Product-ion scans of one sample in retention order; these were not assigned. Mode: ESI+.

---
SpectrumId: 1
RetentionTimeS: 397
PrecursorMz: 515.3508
mz_array: [133.1033, 161.1318, 177.1250, 219.0034, 219.0983, 287.1528, 372.2548, 397.2711, 399.2880, 403.2097, 456.3130, 512.3071, 513.3506, 513.4114]
intensity_array: [0.070, 0.101, 0.068, 0.074, 0.074, 0.102, 0.094, 0.128, 0.125, 0.069, 0.077, 0.090, 1.000, 0.129]

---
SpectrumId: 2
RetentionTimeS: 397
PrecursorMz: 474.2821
mz_array: [119.0859, 131.0597, 145.0701, 175.1126, 175.1510, 202.1265, 238.1459, 241.2074, 362.1507, 385.3538, 414.2538, 471.3270, 472.3336, 474.2789]
intensity_array: [0.500, 0.353, 0.360, 0.506, 0.676, 0.731, 0.396, 0.347, 0.414, 0.408, 0.372, 0.981, 1.000, 0.914]

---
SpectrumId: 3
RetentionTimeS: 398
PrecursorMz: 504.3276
mz_array: [215.1359, 234.1227, 235.1272, 245.1610, 251.1579, 273.1797, 293.2112, 331.0334, 366.1677, 479.5798, 501.3542, 502.3188, 502.3715, 504.3263]
intensity_array: [0.014, 0.023, 0.021, 0.015, 0.015, 0.048, 0.028, 0.016, 0.015, 0.015, 0.051, 0.018, 0.029, 1.000]

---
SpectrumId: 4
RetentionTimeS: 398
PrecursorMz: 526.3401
mz_array: [105.0702, 121.0985, 171.1031, 203.1840, 235.1419, 273.1786, 337.2356, 385.2318, 469.3248, 483.3749, 523.3209, 523.3568, 524.3331, 526.3401]
intensity_array: [0.084, 0.102, 0.097, 0.119, 0.090, 0.224, 0.106, 0.130, 0.109, 0.088, 0.106, 0.109, 0.153, 1.000]

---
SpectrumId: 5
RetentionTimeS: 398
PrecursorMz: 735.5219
mz_array: [125.0972, 227.1398, 267.1288, 437.2054, 511.3031, 547.3496, 565.3699, 577.3127, 721.4428, 731.4197, 732.3161, 732.4730, 733.4489, 735.5219]
intensity_array: [0.074, 0.037, 0.044, 0.041, 0.037, 0.044, 0.044, 0.039, 0.042, 0.060, 0.039, 0.039, 0.116, 1.000]

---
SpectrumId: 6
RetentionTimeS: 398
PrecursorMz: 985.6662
mz_array: [185.0182, 301.6812, 362.2588, 443.2321, 495.2481, 499.3790, 501.2582, 514.3609, 537.3433, 597.3639, 604.3570, 663.3989, 982.6414, 985.6615]
intensity_array: [0.063, 0.059, 0.062, 0.062, 0.092, 0.084, 0.064, 0.070, 0.062, 0.063, 0.062, 0.068, 0.058, 1.000]

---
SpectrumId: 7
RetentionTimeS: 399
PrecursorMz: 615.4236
mz_array: [107.0835, 110.1034, 176.0151, 194.1628, 218.8179, 317.1682, 356.1008, 365.1352, 371.1235, 419.2380, 447.2687, 562.6592, 613.4024, 615.4230]
intensity_array: [0.080, 0.062, 0.067, 0.063, 0.059, 0.136, 0.062, 0.148, 0.069, 0.078, 0.078, 0.063, 0.267, 1.000]

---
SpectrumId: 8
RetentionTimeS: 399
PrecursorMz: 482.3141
mz_array: [151.1048, 151.1219, 175.1491, 193.1316, 197.0886, 291.1944, 441.2989, 449.3387, 463.2853, 479.3076, 479.3432, 480.2969, 480.3400, 482.3150]
intensity_array: [0.020, 0.019, 0.026, 0.020, 0.031, 0.020, 0.020, 0.027, 0.020, 0.031, 0.028, 0.031, 0.029, 1.000]

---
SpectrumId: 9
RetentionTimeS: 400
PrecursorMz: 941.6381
mz_array: [233.0728, 463.2853, 467.2949, 489.3034, 500.3723, 513.3459, 517.3142, 538.3380, 616.4252, 649.3931, 938.5988, 939.5662, 939.6245, 941.6372]
intensity_array: [0.034, 0.029, 0.029, 0.033, 0.035, 0.031, 0.027, 0.029, 0.031, 0.025, 0.030, 0.029, 0.027, 1.000]

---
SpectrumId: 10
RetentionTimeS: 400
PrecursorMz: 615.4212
mz_array: [64.0688, 143.0768, 150.1456, 163.0862, 175.1297, 190.9425, 241.1669, 249.1510, 287.1534, 316.1603, 345.2127, 497.3315, 613.3997, 615.4164]
intensity_array: [0.218, 0.185, 0.205, 0.185, 0.211, 0.185, 0.188, 0.188, 0.188, 0.188, 0.237, 0.312, 0.646, 1.000]

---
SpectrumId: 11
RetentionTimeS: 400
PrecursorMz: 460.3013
mz_array: [123.1179, 139.8250, 140.0861, 156.0259, 199.1422, 217.1678, 220.0285, 231.1186, 301.1426, 335.2910, 437.2947, 457.2467, 457.2998, 460.3012]
intensity_array: [0.018, 0.024, 0.021, 0.019, 0.020, 0.018, 0.019, 0.021, 0.018, 0.019, 0.019, 0.023, 0.027, 1.000]

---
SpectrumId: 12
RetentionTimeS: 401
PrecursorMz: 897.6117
mz_array: [146.9490, 254.1848, 355.2809, 365.1382, 379.2159, 381.1701, 495.3411, 553.3757, 797.1526, 831.4994, 863.5381, 894.5812, 895.5731, 897.6119]
intensity_array: [0.017, 0.016, 0.018, 0.019, 0.016, 0.017, 0.019, 0.021, 0.016, 0.020, 0.017, 0.022, 0.032, 1.000]

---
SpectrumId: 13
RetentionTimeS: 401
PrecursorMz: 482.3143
mz_array: [113.0927, 177.1240, 227.1235, 277.9550, 278.0677, 302.1891, 351.2169, 357.2425, 389.3117, 424.8347, 479.3363, 479.3741, 480.3373, 482.3148]
intensity_array: [0.066, 0.090, 0.050, 0.056, 0.050, 0.065, 0.054, 0.050, 0.049, 0.053, 0.164, 0.058, 0.096, 1.000]

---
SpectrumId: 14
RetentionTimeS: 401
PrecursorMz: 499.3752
mz_array: [110.0575, 128.0628, 132.9926, 158.0743, 161.0913, 161.1418, 171.1084, 184.0863, 215.1768, 345.2505, 441.3001, 481.3567, 497.3619, 499.3777]
intensity_array: [0.072, 0.072, 0.068, 0.073, 0.072, 0.075, 0.069, 0.071, 0.077, 0.071, 0.077, 0.071, 0.249, 1.000]

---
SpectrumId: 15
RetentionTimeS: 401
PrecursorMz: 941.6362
mz_array: [109.0979, 121.1073, 135.1261, 153.0889, 184.0674, 205.1283, 317.1655, 427.2258, 529.3331, 683.4725, 773.4750, 939.5932, 939.6329, 941.6414]
intensity_array: [0.166, 0.245, 0.234, 0.147, 0.185, 0.161, 0.153, 0.196, 0.161, 0.150, 0.150, 0.191, 0.338, 1.000]

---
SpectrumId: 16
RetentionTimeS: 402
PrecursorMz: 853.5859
mz_array: [63.9129, 184.0751, 355.2837, 427.2121, 463.3157, 485.3587, 562.3506, 663.4781, 807.9943, 849.5182, 850.5695, 851.5379, 851.5541, 853.5855]
intensity_array: [0.010, 0.011, 0.011, 0.011, 0.011, 0.012, 0.011, 0.011, 0.011, 0.012, 0.011, 0.012, 0.014, 1.000]

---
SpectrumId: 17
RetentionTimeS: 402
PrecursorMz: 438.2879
mz_array: [139.0384, 149.0950, 163.1549, 187.0770, 211.1500, 213.1572, 219.9549, 306.2855, 355.2608, 393.0837, 394.2950, 435.2777, 436.3062, 438.2888]
intensity_array: [0.022, 0.022, 0.023, 0.022, 0.022, 0.039, 0.023, 0.027, 0.032, 0.023, 0.022, 0.034, 0.036, 1.000]

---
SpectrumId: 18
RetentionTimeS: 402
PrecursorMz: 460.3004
mz_array: [143.1126, 203.1055, 203.1905, 219.1446, 233.2343, 247.2057, 314.1906, 329.2342, 375.2533, 381.3166, 423.3401, 441.3162, 458.3032, 460.3004]
intensity_array: [0.047, 0.053, 0.047, 0.063, 0.080, 0.048, 0.053, 0.056, 0.054, 0.046, 0.048, 0.065, 0.064, 1.000]

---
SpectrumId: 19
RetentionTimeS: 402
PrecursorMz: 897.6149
mz_array: [125.0940, 133.0994, 151.0780, 293.2104, 339.1985, 405.7091, 421.2846, 427.2163, 497.3481, 893.5787, 894.6322, 895.5499, 895.6205, 897.6125]
intensity_array: [0.121, 0.125, 0.101, 0.113, 0.101, 0.096, 0.145, 0.102, 0.106, 0.125, 0.112, 0.106, 0.164, 1.000]

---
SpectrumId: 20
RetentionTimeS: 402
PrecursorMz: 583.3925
mz_array: [173.1329, 175.1561, 243.0887, 279.2661, 355.2870, 397.3000, 415.3219, 453.2689, 521.4705, 523.3340, 580.3922, 581.3795, 581.5271, 583.3936]
intensity_array: [0.042, 0.039, 0.065, 0.039, 0.048, 0.036, 0.041, 0.043, 0.037, 0.041, 0.045, 0.149, 0.037, 1.000]

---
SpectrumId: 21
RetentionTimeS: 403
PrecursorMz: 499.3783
mz_array: [150.9876, 171.0975, 182.1757, 227.9988, 241.2011, 245.1455, 260.1385, 260.1866, 293.2206, 387.2938, 388.2336, 397.2581, 497.3648, 499.3766]
intensity_array: [0.091, 0.107, 0.086, 0.096, 0.086, 0.084, 0.084, 0.089, 0.081, 0.084, 0.084, 0.100, 0.277, 1.000]

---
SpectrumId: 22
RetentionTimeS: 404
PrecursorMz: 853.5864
mz_array: [177.1275, 184.0717, 189.1114, 233.0802, 246.7515, 427.2382, 438.2058, 467.2941, 603.4333, 609.3193, 849.5589, 850.5704, 851.5464, 853.5861]
intensity_array: [0.077, 0.064, 0.054, 0.050, 0.051, 0.054, 0.051, 0.056, 0.052, 0.055, 0.068, 0.055, 0.089, 1.000]

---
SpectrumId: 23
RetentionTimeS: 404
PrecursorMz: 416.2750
mz_array: [157.0982, 163.1116, 182.1568, 201.1236, 223.1841, 225.0656, 225.1104, 228.1399, 301.1736, 353.3218, 365.3117, 413.2234, 414.3345, 416.2766]
intensity_array: [0.093, 0.069, 0.080, 0.069, 0.069, 0.076, 0.069, 0.077, 0.070, 0.082, 0.106, 0.111, 0.094, 1.000]

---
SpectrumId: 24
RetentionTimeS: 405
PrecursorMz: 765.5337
mz_array: [184.0674, 284.9709, 435.2928, 436.2684, 478.7443, 527.3313, 581.4197, 761.4498, 762.4658, 763.4468, 763.5016, 765.5335]
intensity_array: [0.006, 0.005, 0.005, 0.006, 0.005, 0.006, 0.005, 0.007, 0.008, 0.008, 0.009, 1.000]

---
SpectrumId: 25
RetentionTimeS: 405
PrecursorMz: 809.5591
mz_array: [124.9977, 128.9285, 175.1035, 184.0746, 185.0721, 265.1546, 286.9954, 349.1926, 465.3358, 601.3838, 690.4747, 791.5616, 807.5225, 809.5581]
intensity_array: [0.046, 0.025, 0.027, 0.275, 0.032, 0.027, 0.026, 0.028, 0.031, 0.032, 0.031, 0.028, 0.079, 1.000]

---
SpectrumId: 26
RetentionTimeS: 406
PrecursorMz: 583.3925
mz_array: [167.1183, 239.1188, 266.0800, 325.2019, 353.2622, 364.2526, 429.2592, 513.3604, 515.3702, 533.3625, 542.3348, 580.4192, 581.3649, 583.3921]
intensity_array: [0.047, 0.044, 0.044, 0.052, 0.043, 0.044, 0.043, 0.055, 0.043, 0.043, 0.045, 0.099, 0.113, 1.000]

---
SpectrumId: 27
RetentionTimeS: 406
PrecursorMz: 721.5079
mz_array: [211.1500, 303.1440, 313.2713, 465.3315, 717.4360, 717.4865, 718.4788, 719.2408, 719.4409, 721.5081]
intensity_array: [0.005, 0.005, 0.005, 0.007, 0.006, 0.005, 0.005, 0.006, 0.020, 1.000]

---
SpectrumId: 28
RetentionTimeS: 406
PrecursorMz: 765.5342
mz_array: [125.0932, 190.1110, 205.1254, 259.1259, 393.2256, 409.2374, 450.3357, 464.3009, 523.3135, 749.4739, 761.5124, 763.4747, 763.5259, 765.5332]
intensity_array: [0.017, 0.011, 0.012, 0.011, 0.011, 0.013, 0.012, 0.014, 0.012, 0.011, 0.018, 0.020, 0.017, 1.000]

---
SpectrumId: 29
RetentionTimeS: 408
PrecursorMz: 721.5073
mz_array: [121.0240, 173.0962, 184.0715, 195.0977, 209.0831, 331.1600, 365.1354, 493.3134, 703.4719, 717.4528, 717.4802, 718.4810, 719.4529, 721.5065]
intensity_array: [0.012, 0.010, 0.019, 0.012, 0.010, 0.009, 0.011, 0.009, 0.009, 0.011, 0.011, 0.011, 0.037, 1.000]

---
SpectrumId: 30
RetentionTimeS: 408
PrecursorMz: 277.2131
mz_array: [78.0912, 94.8877, 106.0700, 109.0999, 134.0624, 150.0534, 151.0624, 152.0695, 160.0758, 166.0852, 167.0884, 177.1037, 190.0780, 247.0577]
intensity_array: [0.109, 0.142, 0.122, 0.119, 0.632, 0.264, 1.000, 0.109, 0.109, 0.114, 0.226, 0.119, 0.127, 0.122]

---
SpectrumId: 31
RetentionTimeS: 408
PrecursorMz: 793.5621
mz_array: [173.1328, 184.0722, 247.1733, 365.1398, 459.3202, 463.3839, 465.3295, 467.2941, 471.2397, 679.4530, 789.4973, 790.4816, 791.4942, 793.5612]
intensity_array: [0.044, 0.041, 0.032, 0.038, 0.041, 0.034, 0.066, 0.050, 0.035, 0.041, 0.059, 0.040, 0.046, 1.000]

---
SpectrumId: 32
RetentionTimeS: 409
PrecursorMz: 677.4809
mz_array: [131.0028, 175.1088, 184.0736, 349.2726, 353.2607, 365.1222, 391.2565, 534.3181, 538.3830, 674.4581, 675.4238, 675.4431, 675.4628, 677.4808]
intensity_array: [0.011, 0.010, 0.012, 0.023, 0.018, 0.010, 0.010, 0.011, 0.012, 0.014, 0.016, 0.009, 0.014, 1.000]

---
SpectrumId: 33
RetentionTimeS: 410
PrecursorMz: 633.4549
mz_array: [257.2920, 305.1281, 313.8420, 333.1690, 336.1913, 352.1458, 399.2227, 407.9555, 515.3776, 614.4170, 620.6968, 622.1195, 631.4210, 633.4554]
intensity_array: [0.005, 0.007, 0.005, 0.009, 0.006, 0.005, 0.005, 0.005, 0.007, 0.006, 0.006, 0.005, 0.019, 1.000]

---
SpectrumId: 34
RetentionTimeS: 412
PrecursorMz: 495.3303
mz_array: [121.0960, 151.0748, 165.1295, 168.0712, 189.1591, 292.1594, 325.6827, 413.3232, 434.6917, 446.3024, 492.3517, 493.3198, 493.5507, 495.3313]
intensity_array: [0.111, 0.115, 0.117, 0.121, 0.140, 0.109, 0.115, 0.324, 0.119, 0.111, 0.115, 0.255, 0.127, 1.000]

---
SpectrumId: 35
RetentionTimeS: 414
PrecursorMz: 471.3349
mz_array: [66.0304, 80.0132, 114.9614, 133.1074, 147.1179, 157.0845, 165.0911, 223.1487, 281.1871, 367.2724, 413.3188, 453.3541, 469.3139, 471.3370]
intensity_array: [0.106, 0.099, 0.102, 0.099, 0.135, 0.127, 0.099, 0.106, 0.110, 0.112, 0.201, 0.097, 0.112, 1.000]

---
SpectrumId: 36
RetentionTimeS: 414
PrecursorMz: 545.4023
mz_array: [150.0532, 159.9425, 193.1133, 233.1153, 249.1093, 287.1436, 324.9365, 333.2369, 388.8058, 426.2213, 445.3195, 511.8339, 543.3787, 545.4014]
intensity_array: [0.020, 0.020, 0.025, 0.024, 0.022, 0.018, 0.021, 0.020, 0.020, 0.018, 0.020, 0.018, 0.031, 1.000]

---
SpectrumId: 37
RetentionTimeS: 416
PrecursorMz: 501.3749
mz_array: [93.0717, 101.0614, 112.1240, 151.0339, 159.1085, 161.1316, 213.1425, 227.1237, 245.1356, 448.2994, 498.3736, 499.3721, 499.4608, 501.3734]
intensity_array: [0.021, 0.022, 0.024, 0.023, 0.023, 0.022, 0.023, 0.039, 0.027, 0.022, 0.034, 0.214, 0.023, 1.000]

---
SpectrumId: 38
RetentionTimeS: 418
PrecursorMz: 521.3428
mz_array: [105.0769, 121.1049, 131.0753, 141.0077, 183.1213, 200.1600, 201.1233, 211.0951, 311.3275, 354.3312, 431.2645, 519.3270, 519.3594, 521.3446]
intensity_array: [0.156, 0.156, 0.150, 0.147, 0.139, 0.147, 0.153, 0.181, 0.167, 0.169, 0.147, 0.270, 0.242, 1.000]

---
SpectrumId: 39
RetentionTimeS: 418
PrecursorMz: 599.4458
mz_array: [167.0126, 291.2043, 317.1672, 499.3691, 505.3439, 506.3323, 531.3726, 571.4070, 595.3557, 596.3785, 597.3984, 597.4402, 597.4846, 599.4460]
intensity_array: [0.094, 0.103, 0.097, 0.097, 0.114, 0.103, 0.103, 0.186, 0.110, 0.125, 0.235, 0.155, 0.167, 1.000]

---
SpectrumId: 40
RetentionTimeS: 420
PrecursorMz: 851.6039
mz_array: [45.8998, 80.0434, 141.0929, 143.1007, 190.1384, 211.0921, 311.2648, 398.4717, 447.2758, 513.3286, 808.9886, 849.4715, 849.5519, 851.6027]
intensity_array: [0.024, 0.022, 0.022, 0.023, 0.023, 0.026, 0.022, 0.023, 0.028, 0.023, 0.026, 0.023, 0.049, 1.000]

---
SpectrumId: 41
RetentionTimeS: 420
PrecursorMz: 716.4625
mz_array: [103.1272, 325.2741, 335.2216, 373.2315, 435.2553, 559.3481, 633.4608, 647.3390, 672.9546, 680.4588, 713.4683, 713.5276, 714.4594, 716.4646]
intensity_array: [0.069, 0.105, 0.072, 0.084, 0.107, 0.102, 0.074, 0.118, 0.075, 0.074, 0.177, 0.073, 0.159, 1.000]

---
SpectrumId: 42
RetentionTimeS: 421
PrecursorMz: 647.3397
mz_array: [142.9360, 195.0634, 223.1040, 239.0871, 255.1623, 281.1335, 442.3492, 527.3902, 528.3969, 612.4207, 612.8958, 644.4402, 645.4341, 647.3389]
intensity_array: [0.069, 0.061, 0.062, 0.060, 0.060, 0.065, 0.054, 0.244, 0.073, 0.055, 0.059, 0.060, 0.129, 1.000]

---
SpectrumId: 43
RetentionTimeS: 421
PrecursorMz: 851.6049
mz_array: [147.0670, 184.0762, 188.1255, 369.2944, 505.3398, 532.3613, 665.4745, 668.6097, 735.5151, 779.4035, 848.5775, 849.5124, 849.6018, 851.6039]
intensity_array: [0.018, 0.036, 0.018, 0.030, 0.020, 0.023, 0.021, 0.020, 0.018, 0.019, 0.033, 0.038, 0.034, 1.000]

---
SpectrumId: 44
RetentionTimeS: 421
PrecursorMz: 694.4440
mz_array: [219.0944, 265.1010, 350.2979, 359.2219, 401.2240, 459.2792, 506.3683, 550.3730, 571.4184, 691.3644, 691.4626, 692.3687, 692.4710, 694.4448]
intensity_array: [0.067, 0.046, 0.063, 0.045, 0.058, 0.052, 0.053, 0.047, 0.056, 1.000, 0.175, 0.582, 0.233, 0.933]

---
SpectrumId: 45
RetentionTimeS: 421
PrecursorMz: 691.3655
mz_array: [195.0615, 221.0808, 283.1126, 347.2535, 367.1069, 571.4152, 612.4105, 629.4059, 675.4346, 687.4573, 687.5540, 689.4419, 689.4755, 691.3663]
intensity_array: [0.049, 0.051, 0.047, 0.059, 0.053, 0.202, 0.042, 0.051, 0.041, 0.054, 0.053, 0.229, 0.118, 1.000]

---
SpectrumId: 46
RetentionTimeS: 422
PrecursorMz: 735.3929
mz_array: [141.0928, 142.9389, 145.1058, 154.0859, 190.1064, 227.1407, 239.0836, 579.3228, 615.4479, 615.5887, 616.4502, 732.4666, 733.4715, 735.3914]
intensity_array: [0.049, 0.087, 0.060, 0.055, 0.062, 0.047, 0.080, 0.073, 0.172, 0.053, 0.109, 0.052, 0.145, 1.000]

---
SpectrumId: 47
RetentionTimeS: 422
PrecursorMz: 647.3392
mz_array: [265.0977, 317.1704, 335.2146, 353.2253, 405.0481, 503.3169, 527.3891, 528.3900, 529.3981, 530.3444, 643.4441, 645.4095, 645.4236, 647.3440]
intensity_array: [0.093, 0.085, 0.078, 0.090, 0.086, 0.100, 0.102, 0.090, 0.077, 0.099, 0.078, 0.109, 0.088, 1.000]

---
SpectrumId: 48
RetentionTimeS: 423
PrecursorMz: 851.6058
mz_array: [184.0797, 189.0950, 191.0253, 214.2123, 291.1945, 367.1940, 367.2224, 515.3641, 780.4213, 824.5410, 847.5531, 849.5604, 849.5690, 851.6044]
intensity_array: [0.025, 0.019, 0.020, 0.019, 0.022, 0.026, 0.021, 0.022, 0.026, 0.020, 0.033, 0.021, 0.021, 1.000]

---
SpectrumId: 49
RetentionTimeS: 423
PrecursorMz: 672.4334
mz_array: [209.1148, 227.1228, 289.1722, 301.1805, 315.2054, 330.2632, 365.1424, 589.4236, 626.5410, 669.4235, 669.4728, 670.4287, 670.4802, 672.4346]
intensity_array: [0.038, 0.031, 0.029, 0.029, 0.032, 0.032, 0.054, 0.044, 0.029, 0.062, 0.061, 0.067, 0.035, 1.000]

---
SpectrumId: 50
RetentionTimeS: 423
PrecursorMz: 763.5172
mz_array: [189.1005, 269.1702, 283.1609, 365.1348, 409.2010, 423.3150, 423.3563, 437.2489, 463.2586, 475.2868, 495.1683, 579.3948, 761.4910, 763.5149]
intensity_array: [0.083, 0.086, 0.088, 0.108, 0.093, 0.088, 0.085, 0.083, 0.108, 0.120, 0.091, 0.116, 0.163, 1.000]

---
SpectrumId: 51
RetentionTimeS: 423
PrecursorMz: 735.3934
mz_array: [313.2799, 334.2104, 361.2397, 463.2697, 547.3557, 615.4410, 650.9177, 711.5051, 719.4647, 731.4775, 731.5460, 732.8466, 733.4853, 735.3922]
intensity_array: [0.111, 0.079, 0.108, 0.109, 0.084, 0.235, 0.086, 0.084, 0.082, 0.097, 0.082, 0.092, 0.141, 1.000]

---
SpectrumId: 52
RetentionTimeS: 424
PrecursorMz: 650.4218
mz_array: [167.1055, 268.1276, 276.2042, 295.1430, 309.1837, 563.3722, 633.3768, 647.3436, 647.4558, 647.5280, 648.3414, 648.4346, 648.4851, 650.4233]
intensity_array: [0.030, 0.039, 0.032, 0.045, 0.044, 0.030, 0.029, 0.087, 0.100, 0.074, 0.030, 0.045, 0.085, 1.000]

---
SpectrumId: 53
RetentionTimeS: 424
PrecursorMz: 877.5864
mz_array: [125.0563, 183.0976, 184.0691, 465.3214, 477.2837, 564.3733, 595.3431, 603.3754, 672.4395, 777.4073, 873.5605, 874.5709, 875.5859, 877.5854]
intensity_array: [0.022, 0.026, 0.027, 0.025, 0.023, 0.024, 0.030, 0.024, 0.023, 0.024, 0.037, 0.032, 0.042, 1.000]

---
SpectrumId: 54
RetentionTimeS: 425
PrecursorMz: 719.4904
mz_array: [97.1051, 149.1339, 157.0860, 163.0737, 216.1670, 267.1295, 307.1564, 365.2288, 402.2281, 521.3892, 640.9490, 715.8408, 716.4532, 719.4838]
intensity_array: [0.068, 0.071, 0.071, 0.068, 0.079, 0.074, 0.096, 0.068, 0.082, 0.068, 0.074, 0.077, 0.121, 1.000]

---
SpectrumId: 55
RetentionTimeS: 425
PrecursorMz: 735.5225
mz_array: [106.0741, 111.0907, 121.0658, 199.1125, 414.7189, 425.2205, 432.2697, 547.3676, 549.3638, 615.4352, 667.4392, 733.4586, 733.4985, 735.5194]
intensity_array: [0.073, 0.070, 0.070, 0.090, 0.080, 0.079, 0.073, 0.076, 0.074, 0.104, 0.070, 0.233, 0.141, 1.000]

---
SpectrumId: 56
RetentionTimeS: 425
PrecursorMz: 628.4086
mz_array: [171.0981, 211.1000, 331.2074, 335.1930, 347.2538, 447.2899, 565.3989, 625.3818, 625.3937, 625.4332, 625.4849, 626.4082, 626.4834, 628.4093]
intensity_array: [0.021, 0.028, 0.021, 0.022, 0.022, 0.032, 0.028, 0.041, 0.049, 0.053, 0.021, 0.025, 0.032, 1.000]

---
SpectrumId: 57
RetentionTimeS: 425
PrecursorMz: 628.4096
mz_array: [117.0883, 125.1141, 175.1358, 195.0784, 244.1627, 331.2208, 347.2552, 359.2174, 437.3407, 606.5543, 625.3675, 625.4662, 626.4119, 628.4094]
intensity_array: [0.038, 0.042, 0.042, 0.040, 0.054, 0.044, 0.062, 0.057, 0.044, 0.038, 0.042, 0.042, 0.068, 1.000]

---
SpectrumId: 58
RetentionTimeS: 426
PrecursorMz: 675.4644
mz_array: [177.1356, 184.0711, 233.1168, 319.1939, 347.2466, 419.2225, 449.3194, 529.3405, 606.3969, 641.9409, 672.4262, 672.9412, 673.4565, 675.4630]
intensity_array: [0.054, 0.075, 0.066, 0.066, 0.059, 0.059, 0.054, 0.054, 0.053, 0.059, 0.062, 0.071, 0.130, 1.000]

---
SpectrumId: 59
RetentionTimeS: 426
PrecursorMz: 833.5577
mz_array: [184.0762, 317.2506, 320.3111, 475.3002, 493.3473, 495.3318, 517.3091, 551.3012, 573.4816, 631.4489, 830.6129, 831.4984, 831.5596, 833.5590]
intensity_array: [0.061, 0.032, 0.026, 0.034, 0.028, 0.033, 0.024, 0.025, 0.027, 0.025, 0.031, 0.029, 0.026, 1.000]

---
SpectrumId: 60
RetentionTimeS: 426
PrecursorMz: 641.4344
mz_array: [313.2682, 323.2719, 345.2033, 467.3408, 606.3947, 606.4831, 606.8936, 607.3965, 638.3782, 638.4354, 638.4846, 639.4077, 639.4458, 641.4330]
intensity_array: [0.038, 0.033, 0.039, 0.043, 0.251, 0.037, 0.096, 0.044, 0.074, 0.046, 0.040, 0.120, 0.101, 1.000]

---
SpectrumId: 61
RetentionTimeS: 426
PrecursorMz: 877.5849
mz_array: [184.0728, 267.1450, 283.0188, 287.1942, 335.2125, 479.3340, 514.6723, 535.3898, 546.3270, 577.3340, 873.6440, 874.5735, 875.5822, 877.5828]
intensity_array: [0.173, 0.164, 0.121, 0.125, 0.133, 0.127, 0.123, 0.133, 0.268, 0.127, 0.150, 0.143, 0.351, 1.000]

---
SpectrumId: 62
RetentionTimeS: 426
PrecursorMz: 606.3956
mz_array: [170.0825, 201.1604, 205.1939, 283.2649, 337.1946, 339.2863, 351.1776, 533.3717, 589.4114, 603.4414, 604.3206, 604.4124, 604.4225, 606.3949]
intensity_array: [0.022, 0.021, 0.021, 0.025, 0.023, 0.026, 0.021, 0.023, 0.021, 0.080, 0.028, 0.065, 0.069, 1.000]

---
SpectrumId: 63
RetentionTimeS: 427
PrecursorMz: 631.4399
mz_array: [175.0799, 191.1104, 217.0332, 331.1975, 376.1978, 389.2466, 447.2942, 477.7182, 505.3509, 621.4153, 628.4077, 628.9188, 629.4094, 631.4357]
intensity_array: [0.047, 0.051, 0.032, 0.041, 0.035, 0.056, 0.053, 0.032, 0.043, 0.035, 0.135, 0.041, 0.186, 1.000]

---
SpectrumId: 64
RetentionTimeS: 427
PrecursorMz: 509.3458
mz_array: [107.0904, 109.1021, 197.0770, 249.8476, 255.0576, 267.1571, 313.2779, 314.2695, 335.2474, 359.2188, 435.4797, 451.1086, 507.3341, 509.3466]
intensity_array: [0.081, 0.076, 0.189, 0.076, 0.071, 0.068, 0.155, 0.137, 0.075, 0.063, 0.070, 0.071, 0.071, 1.000]

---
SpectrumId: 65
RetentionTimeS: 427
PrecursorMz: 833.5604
mz_array: [107.0863, 125.0953, 127.0791, 184.0779, 213.1660, 407.1877, 435.3121, 519.3046, 551.3111, 577.3295, 628.4196, 678.5121, 831.6122, 833.5603]
intensity_array: [0.101, 0.057, 0.068, 0.121, 0.058, 0.071, 0.075, 0.060, 0.078, 0.059, 0.058, 0.073, 0.061, 1.000]

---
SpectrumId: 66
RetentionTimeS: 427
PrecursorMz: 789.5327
mz_array: [184.0737, 184.1107, 332.1852, 477.5096, 507.2766, 517.2942, 767.7015, 785.5449, 786.0504, 786.1204, 786.5578, 787.0614, 787.5342, 789.5315]
intensity_array: [0.041, 0.022, 0.021, 0.021, 0.033, 0.021, 0.021, 0.041, 0.051, 0.027, 0.046, 0.034, 0.023, 1.000]

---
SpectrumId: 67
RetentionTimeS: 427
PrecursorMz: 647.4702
mz_array: [147.1034, 179.1767, 208.1212, 233.1502, 301.1705, 347.2199, 361.2286, 475.3264, 529.4276, 567.7228, 643.9413, 644.4136, 645.4441, 647.4707]
intensity_array: [0.028, 0.026, 0.028, 0.029, 0.030, 0.042, 0.028, 0.041, 0.027, 0.028, 0.027, 0.027, 0.078, 1.000]

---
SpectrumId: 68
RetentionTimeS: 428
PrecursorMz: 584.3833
mz_array: [145.0989, 161.1041, 163.1094, 171.1022, 225.1644, 261.1504, 265.1399, 301.2190, 373.9605, 517.3154, 563.0185, 581.3857, 582.4033, 584.3820]
intensity_array: [0.039, 0.035, 0.039, 0.037, 0.031, 0.032, 0.032, 0.028, 0.028, 0.035, 0.031, 0.065, 0.057, 1.000]

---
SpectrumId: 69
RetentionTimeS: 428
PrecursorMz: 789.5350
mz_array: [97.1014, 184.0741, 261.0987, 269.1576, 507.2838, 515.4084, 591.5159, 730.4719, 785.5443, 786.0513, 786.5614, 787.0558, 787.5527, 789.5327]
intensity_array: [0.048, 0.155, 0.049, 0.063, 0.065, 0.054, 0.049, 0.049, 0.166, 0.181, 0.108, 0.101, 0.060, 1.000]

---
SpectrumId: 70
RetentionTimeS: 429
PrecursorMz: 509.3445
mz_array: [119.0887, 143.0890, 161.1316, 175.1458, 185.1322, 197.0783, 203.1822, 257.1869, 313.2675, 335.2469, 337.2205, 370.2435, 507.3430, 509.3439]
intensity_array: [0.213, 0.160, 0.124, 0.127, 0.124, 0.158, 0.158, 0.160, 0.224, 0.140, 0.153, 0.124, 0.304, 1.000]

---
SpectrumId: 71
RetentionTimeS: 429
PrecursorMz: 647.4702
mz_array: [92.9511, 137.1318, 145.0677, 151.0293, 333.1684, 362.2480, 529.3634, 531.3581, 532.8763, 564.3782, 628.4633, 644.4109, 645.4400, 647.4693]
intensity_array: [0.114, 0.110, 0.126, 0.116, 0.122, 0.130, 0.116, 0.132, 0.110, 0.122, 0.110, 0.118, 0.221, 1.000]

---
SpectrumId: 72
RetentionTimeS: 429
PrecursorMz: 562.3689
mz_array: [112.1221, 130.0668, 140.0604, 199.1070, 207.1380, 233.1160, 263.1691, 307.1441, 473.4512, 522.3997, 559.1265, 559.4148, 560.4203, 562.3679]
intensity_array: [0.015, 0.015, 0.015, 0.015, 0.015, 0.019, 0.023, 0.020, 0.015, 0.014, 0.017, 0.199, 0.094, 1.000]

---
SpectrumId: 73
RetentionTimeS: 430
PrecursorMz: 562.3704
mz_array: [109.1042, 207.1374, 251.1301, 261.1454, 289.9204, 309.1112, 359.2169, 391.3236, 419.3443, 559.3141, 559.4177, 559.8544, 560.4199, 562.3687]
intensity_array: [0.023, 0.032, 0.032, 0.035, 0.026, 0.035, 0.046, 0.024, 0.024, 0.027, 0.857, 0.024, 0.452, 1.000]

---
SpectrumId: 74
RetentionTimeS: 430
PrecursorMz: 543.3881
mz_array: [125.0985, 189.1335, 245.0710, 287.1378, 335.2441, 388.3514, 433.2543, 460.5551, 540.3602, 540.7084, 540.8535, 541.3627, 541.8557, 543.3862]
intensity_array: [0.035, 0.035, 0.035, 0.037, 0.047, 0.041, 0.046, 0.041, 0.301, 0.035, 0.169, 0.162, 0.056, 1.000]

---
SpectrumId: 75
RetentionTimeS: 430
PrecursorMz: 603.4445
mz_array: [176.0786, 201.1288, 228.1379, 229.1400, 246.1481, 247.1289, 274.1511, 305.1627, 430.2326, 542.3418, 543.3452, 600.4241, 601.4178, 603.4427]
intensity_array: [0.047, 0.055, 0.075, 0.055, 0.089, 0.085, 0.068, 0.048, 0.053, 0.102, 0.050, 0.066, 0.177, 1.000]

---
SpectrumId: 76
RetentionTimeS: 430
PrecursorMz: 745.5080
mz_array: [175.1063, 219.0947, 247.1286, 418.2212, 419.2669, 430.2957, 479.3235, 503.3044, 699.4583, 742.4343, 742.4926, 743.4921, 743.5487, 745.5073]
intensity_array: [0.082, 0.084, 0.070, 0.091, 0.083, 0.085, 0.069, 0.080, 0.092, 0.085, 0.084, 0.078, 0.075, 1.000]

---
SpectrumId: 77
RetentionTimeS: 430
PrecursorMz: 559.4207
mz_array: [95.0526, 121.0592, 152.0354, 193.9442, 291.1969, 301.2106, 302.2112, 339.9134, 422.0240, 423.3159, 556.4116, 557.3000, 557.3916, 559.4169]
intensity_array: [0.015, 0.016, 0.015, 0.019, 0.029, 0.080, 0.020, 0.014, 0.014, 0.014, 0.019, 0.019, 0.032, 1.000]

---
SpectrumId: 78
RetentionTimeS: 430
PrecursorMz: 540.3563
mz_array: [121.0984, 186.0504, 207.1413, 209.1132, 233.1503, 261.1087, 283.1567, 395.2910, 523.3890, 526.3776, 537.3738, 537.4495, 538.3663, 540.3566]
intensity_array: [0.032, 0.031, 0.044, 0.044, 0.043, 0.032, 0.043, 0.044, 0.052, 0.032, 0.094, 0.032, 0.080, 1.000]

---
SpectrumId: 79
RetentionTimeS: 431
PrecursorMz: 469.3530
mz_array: [153.0816, 157.0860, 167.1080, 206.1236, 213.1142, 226.1680, 239.2425, 301.1842, 315.1502, 364.8791, 466.3163, 466.3526, 467.3351, 469.3495]
intensity_array: [0.242, 0.417, 0.247, 0.242, 0.327, 0.238, 0.323, 0.260, 0.282, 0.251, 0.242, 0.273, 0.700, 1.000]

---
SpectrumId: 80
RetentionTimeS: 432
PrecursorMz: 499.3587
mz_array: [94.1165, 131.0824, 133.0993, 157.1033, 160.1262, 175.1483, 195.0978, 199.1124, 278.0414, 410.2882, 423.2778, 463.5085, 497.3566, 499.3646]
intensity_array: [0.064, 0.058, 0.061, 0.062, 0.061, 0.064, 0.073, 0.064, 0.066, 0.069, 0.104, 0.071, 0.378, 1.000]

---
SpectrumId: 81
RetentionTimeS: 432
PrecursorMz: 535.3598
mz_array: [197.0732, 211.1022, 219.0581, 275.0890, 277.2064, 325.2762, 344.2273, 465.3112, 479.3319, 532.3359, 533.3471, 533.3541, 533.3724, 535.3609]
intensity_array: [0.243, 0.069, 0.062, 0.054, 0.053, 0.098, 0.076, 0.083, 0.060, 0.128, 0.179, 0.222, 0.166, 1.000]

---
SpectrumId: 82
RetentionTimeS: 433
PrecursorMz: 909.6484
mz_array: [156.0830, 449.3302, 465.3279, 481.3397, 510.3294, 567.3913, 575.3549, 607.3770, 649.4421, 905.5751, 906.5848, 906.6069, 907.6106, 909.6478]
intensity_array: [0.016, 0.017, 0.020, 0.022, 0.020, 0.017, 0.021, 0.016, 0.022, 0.017, 0.021, 0.025, 0.025, 1.000]

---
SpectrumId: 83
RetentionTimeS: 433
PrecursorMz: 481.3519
mz_array: [111.0413, 114.1270, 120.0852, 127.0745, 145.0963, 148.9978, 223.1396, 225.1074, 228.1158, 239.1116, 310.1290, 366.3694, 460.3454, 481.3562]
intensity_array: [0.154, 0.145, 0.148, 0.186, 0.151, 0.160, 0.145, 0.169, 0.148, 0.174, 0.154, 0.151, 0.186, 1.000]

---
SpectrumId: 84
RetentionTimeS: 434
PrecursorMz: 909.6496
mz_array: [111.0465, 365.2640, 441.2260, 481.3409, 482.3444, 507.3288, 534.3892, 597.4109, 793.5803, 906.6296, 906.6944, 907.5922, 907.6503, 909.6479]
intensity_array: [0.030, 0.018, 0.044, 0.033, 0.023, 0.017, 0.022, 0.023, 0.020, 0.039, 0.018, 0.018, 0.019, 1.000]

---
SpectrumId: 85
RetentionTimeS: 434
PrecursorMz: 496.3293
mz_array: [107.0842, 123.0824, 207.1382, 243.1223, 313.2737, 332.7579, 381.2792, 390.2697, 457.3166, 480.4426, 481.3444, 493.3333, 494.3488, 496.3287]
intensity_array: [0.054, 0.034, 0.031, 0.046, 0.047, 0.032, 0.034, 0.032, 0.052, 0.031, 0.035, 0.052, 0.055, 1.000]

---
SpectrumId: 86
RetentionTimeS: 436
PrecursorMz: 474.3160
mz_array: [189.1333, 195.0984, 199.0758, 234.1653, 287.2783, 332.8522, 349.2713, 365.8558, 380.2970, 435.2927, 467.4639, 471.3634, 472.3675, 474.3162]
intensity_array: [0.059, 0.098, 0.053, 0.051, 0.064, 0.053, 0.084, 0.056, 0.058, 0.056, 0.055, 0.495, 0.501, 1.000]

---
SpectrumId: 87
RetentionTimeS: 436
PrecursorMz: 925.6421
mz_array: [211.0909, 313.2711, 321.9250, 321.9487, 523.3593, 524.3596, 524.4102, 565.9666, 677.9844, 789.9910, 791.0038, 922.0062, 923.0173, 925.6409]
intensity_array: [0.077, 0.051, 0.049, 0.044, 0.347, 0.159, 0.049, 0.047, 0.071, 0.086, 0.046, 0.420, 0.165, 1.000]

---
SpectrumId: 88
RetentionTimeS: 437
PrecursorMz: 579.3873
mz_array: [109.0636, 119.0849, 163.1548, 208.1525, 265.1023, 267.1199, 313.2728, 323.1466, 337.2527, 358.2654, 490.3391, 576.4058, 577.3737, 579.3885]
intensity_array: [0.053, 0.047, 0.042, 0.039, 0.040, 0.114, 0.044, 0.044, 0.038, 0.038, 0.049, 0.044, 0.114, 1.000]

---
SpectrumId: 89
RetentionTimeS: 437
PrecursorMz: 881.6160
mz_array: [147.1177, 211.0946, 383.3159, 465.3122, 479.3226, 521.3422, 523.3601, 545.3375, 585.3289, 613.3411, 877.5872, 879.5710, 879.6124, 881.6162]
intensity_array: [0.022, 0.026, 0.051, 0.031, 0.022, 0.019, 0.082, 0.020, 0.019, 0.019, 0.021, 0.026, 0.028, 1.000]

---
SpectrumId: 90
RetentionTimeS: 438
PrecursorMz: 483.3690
mz_array: [97.1038, 98.1011, 105.0853, 107.0857, 125.0956, 145.1084, 153.0924, 171.1034, 227.1285, 240.2386, 339.2846, 399.2942, 481.3533, 483.3672]
intensity_array: [0.216, 0.132, 0.156, 0.188, 0.197, 0.142, 0.255, 0.459, 0.197, 0.231, 0.125, 0.127, 0.858, 1.000]

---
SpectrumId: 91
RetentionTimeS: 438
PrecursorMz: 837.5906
mz_array: [184.0744, 335.1857, 337.1892, 381.7297, 447.3154, 521.3583, 522.3461, 523.3604, 545.3488, 555.3159, 833.5400, 834.5253, 835.5325, 837.5908]
intensity_array: [0.010, 0.010, 0.012, 0.010, 0.012, 0.016, 0.017, 0.031, 0.010, 0.010, 0.010, 0.012, 0.016, 1.000]

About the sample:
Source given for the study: Homo sapiens
Acquired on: maXis
Study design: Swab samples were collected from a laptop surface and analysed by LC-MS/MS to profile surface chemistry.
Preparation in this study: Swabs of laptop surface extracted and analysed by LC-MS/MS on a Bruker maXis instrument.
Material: laptop surface swab
Setting: laptop surface
Dataset: laptop v3
Tags: Laptop
Repository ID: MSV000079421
